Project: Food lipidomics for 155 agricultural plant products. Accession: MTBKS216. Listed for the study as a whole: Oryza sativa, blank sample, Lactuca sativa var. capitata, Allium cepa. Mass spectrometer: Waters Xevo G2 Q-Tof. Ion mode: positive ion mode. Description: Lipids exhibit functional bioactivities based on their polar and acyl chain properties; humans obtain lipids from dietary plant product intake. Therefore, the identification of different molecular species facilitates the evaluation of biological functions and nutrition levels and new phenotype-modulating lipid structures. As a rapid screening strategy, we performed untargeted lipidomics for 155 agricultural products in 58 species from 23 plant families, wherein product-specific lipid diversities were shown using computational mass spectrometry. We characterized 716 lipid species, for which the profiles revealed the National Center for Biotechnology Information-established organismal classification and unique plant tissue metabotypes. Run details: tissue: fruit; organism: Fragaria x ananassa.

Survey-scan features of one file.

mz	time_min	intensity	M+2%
877.723	6.47	1.0e3	23
949.742	6.47	8.9e2	-
915.782	6.47	4.7e2	-
970.795	6.47	3.9e2	-
183.149	6.47	3.4e2	-
753.351	6.47	6.4e2	-
928.736	6.47	4.1e2	-
760.588	6.47	4.0e2	-
952.744	6.47	3.7e2	-
427.383	6.47	3.3e2	-
129.101	6.47	3.1e2	-
786.586	6.48	5.0e2	-
1465.007	6.48	4.9e2	-
338.344	6.48	3.1e2	-
778.529	6.48	2.8e2	-
128.110	6.48	5.3e2	-
783.572	6.48	4.2e2	-
1051.815	6.48	2.9e2	-
114.091	6.48	2.7e2	-
1029.787	6.48	2.5e2	-
918.746	6.48	2.2e2	-
714.493	6.49	5.4e2	-
1028.855	6.49	4.8e2	-
878.715	6.49	4.2e2	-
207.163	6.49	3.8e2	-
171.147	6.49	3.1e2	-
151.126	6.49	3.1e2	-
690.497	6.49	4.5e2	-
188.959	6.50	7.1e2	-
910.731	6.50	6.3e2	-
940.787	6.50	4.5e2	-
858.694	6.50	4.4e2	-
760.574	6.50	3.2e2	-
1467.946	6.50	2.7e2	-
785.580	6.50	2.4e2	-
734.610	6.50	4.3e2	-
724.670	6.50	3.1e2	-
707.646	6.50	2.7e2	-
156.136	6.50	2.2e2	-
782.564	6.51	9.8e2	-
209.077	6.51	4.3e2	-
983.809	6.51	3.6e2	-
190.958	6.51	9.9e2	-
735.641	6.51	8.6e2	-
1050.813	6.51	6.9e2	-
155.121	6.51	3.7e2	-
950.775	6.51	3.4e2	-
199.167	6.51	3.0e2	-
169.133	6.52	7.7e2	-
857.686	6.52	6.5e2	-
872.565	6.52	5.6e2	-
647.456	6.52	2.2e2	-
758.564	6.52	7.9e2	-
188.955	6.52	7.3e2	-
647.444	6.52	4.6e2	-
128.106	6.52	4.4e2	-
870.702	6.52	4.3e2	-
911.728	6.52	4.0e2	-
1445.908	6.52	3.2e2	-
952.793	6.52	3.1e2	-
1465.954	6.52	2.6e2	-
171.149	6.52	7.8e2	-
928.761	6.52	4.1e2	-
887.759	6.52	3.8e2	-
857.667	6.53	8.2e2	-
784.573	6.53	3.0e2	-
716.534	6.53	3.0e2	-
774.290	6.53	2.9e2	-
873.576	6.53	2.7e2	-
1446.958	6.53	2.6e2	-
149.024	6.53	7.4e2	-
773.272	6.53	7.3e2	-
772.273	6.53	7.3e2	-
167.036	6.53	4.4e2	-
783.559	6.53	3.2e2	-
927.777	6.53	2.8e2	-
917.740	6.53	2.4e2	-
1463.972	6.54	8.2e2	-
910.744	6.54	8.0e2	-
169.129	6.54	7.3e2	-
427.373	6.54	4.7e2	-
688.491	6.54	2.8e2	-
392.286	6.54	5.9e2	-
926.757	6.54	5.4e2	-
915.763	6.54	5.2e2	-
699.590	6.54	4.3e2	-
775.272	6.54	2.9e2	-
219.174	6.54	2.9e2	-
736.686	6.54	2.7e2	-
1445.948	6.54	2.7e2	-
153.128	6.54	2.6e2	-
856.679	6.55	9.2e2	-
169.138	6.55	4.9e2	-
129.102	6.55	4.1e2	-
151.122	6.55	3.0e2	-
125.108	6.55	3.8e2	-
694.635	6.55	8.8e2	-
872.579	6.55	7.2e2	-
183.146	6.55	5.1e2	-
909.745	6.55	4.5e2	-
783.578	6.55	3.7e2	-
155.119	6.55	2.9e2	-
147.933	6.56	9.5e2	-
952.776	6.56	3.8e2	-
699.579	6.57	7.6e2	-
759.564	6.57	7.2e2	-
877.699	6.57	4.6e2	-
951.781	6.57	3.1e2	-
158.156	6.57	2.6e2	-
1468.915	6.57	2.4e2	-
878.668	6.57	2.4e2	-
782.578	6.57	5.9e2	-
171.153	6.57	5.0e2	-
693.453	6.57	3.7e2	-
897.730	6.57	3.2e2	-
943.813	6.57	2.7e2	-
758.552	6.58	6.6e2	-
695.638	6.58	3.3e2	-
935.704	6.58	2.5e2	-
188.958	6.58	6.1e2	-
904.746	6.58	3.3e2	-
781.552	6.59	3.8e2	-
953.791	6.59	3.2e2	-
955.810	6.59	8.0e2	-
950.768	6.59	4.7e2	-
714.495	6.59	4.5e2	-
183.151	6.59	3.7e2	-
167.036	6.59	2.8e2	-
111.092	6.59	5.9e2	-
427.374	6.59	4.3e2	-
716.524	6.59	4.0e2	-
783.570	6.59	3.8e2	-
392.281	6.59	3.7e2	-
1030.868	6.59	3.5e2	-
894.721	6.60	3.1e2	-
734.616	6.60	2.8e2	-
905.752	6.60	2.2e2	-
931.761	6.60	7.0e2	-
957.812	6.60	5.2e2	-
871.704	6.60	5.2e2	-
114.092	6.60	5.0e2	-
928.781	6.60	4.0e2	-
971.796	6.60	2.4e2	-
857.684	6.61	4.5e2	-
696.687	6.61	2.5e2	-
712.489	6.61	3.4e2	-
873.723	6.61	2.7e2	-
784.579	6.62	5.6e2	-
171.152	6.62	4.8e2	-
940.792	6.62	4.1e2	-
932.782	6.62	3.0e2	-
802.679	6.62	4.5e2	-
129.102	6.62	4.0e2	-
867.723	6.62	3.4e2	-
156.141	6.62	2.8e2	-
956.813	6.62	7.2e2	-
890.752	6.62	5.8e2	-
942.796	6.62	5.1e2	-
128.110	6.62	3.9e2	-
301.214	6.63	8.0e2	-
916.779	6.63	7.9e2	-
927.770	6.63	4.5e2	-
920.726	6.63	2.8e2	-
955.788	6.63	6.5e2	-
872.713	6.63	5.5e2	-
886.731	6.63	4.8e2	-
397.381	6.63	4.0e2	-
901.761	6.63	3.3e2	-
786.590	6.63	2.9e2	-
865.700	6.64	7.7e2	-
782.591	6.64	6.0e2	-
894.738	6.64	4.5e2	-
902.784	6.64	3.7e2	-
756.551	6.64	3.4e2	-
913.700	6.64	2.4e2	-
279.165	6.64	2.3e2	-
169.132	6.64	9.6e2	-
865.686	6.64	8.0e2	-
905.781	6.64	4.2e2	-
863.736	6.64	3.8e2	-
449.338	6.64	3.6e2	-
913.741	6.64	3.2e2	-
199.169	6.64	2.3e2	-
866.689	6.65	9.0e2	-
1044.884	6.65	7.3e2	-
780.572	6.65	7.1e2	-
149.025	6.65	6.9e2	-
890.773	6.65	6.0e2	-
886.741	6.65	5.6e2	-
929.793	6.65	5.1e2	-
1027.829	6.65	3.3e2	-
879.760	6.65	3.1e2	-
925.766	6.65	8.2e2	-
938.771	6.65	6.0e2	-
917.789	6.65	3.6e2	-
879.744	6.65	2.9e2	-
915.698	6.66	1.0e3	-
940.778	6.66	5.2e2	-
714.523	6.66	3.0e2	-
1041.861	6.67	7.0e2	-
